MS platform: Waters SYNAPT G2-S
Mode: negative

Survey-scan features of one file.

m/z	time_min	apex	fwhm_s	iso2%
461.157	13.83	3.1e2	137	-
249.032	13.83	3.1e2	40	-
425.364	13.88	6.8e2	49	-
716.597	13.88	5.0e2	17	59
598.506	13.88	4.9e2	61	-
795.613	13.88	4.4e2	55	-
527.313	13.88	4.1e2	55	-
614.396	13.88	3.3e2	55	-
552.501	13.88	3.3e2	58	-
600.526	13.88	3.0e2	81	-
178.978	13.88	2.9e2	67	-
726.480	13.88	2.9e2	35	-
737.594	13.93	1.8e3	58	17
838.483	13.93	1.2e3	200	-
788.974	13.93	7.8e2	183	-
791.490	13.93	6.5e2	244	-
457.318	13.93	6.2e2	84	-
499.364	13.93	4.7e2	98	-
517.391	13.93	4.3e2	72	-
821.631	13.93	3.9e2	75	-
585.366	13.93	3.5e2	64	-
151.040	13.93	3.1e2	55	-
489.325	13.93	3.1e2	75	-
641.472	13.93	2.9e2	32	-
667.516	13.98	1.0e3	66	-
730.440	13.98	4.5e2	69	-
423.421	13.98	4.2e2	26	-
495.442	13.98	3.5e2	78	-
749.533	13.98	3.4e2	58	-
626.542	13.98	3.4e2	44	-
789.616	14.06	4.8e2	95	-
639.483	14.06	3.8e2	52	-
712.609	14.06	3.6e2	70	-
735.542	14.06	3.1e2	47	-
817.640	14.06	3.0e2	26	-
637.590	14.11	5.2e3	17	11
639.448	14.11	1.1e3	49	-
627.560	14.11	9.8e2	23	-
877.667	14.11	6.2e2	23	-
485.348	14.11	5.3e2	93	-
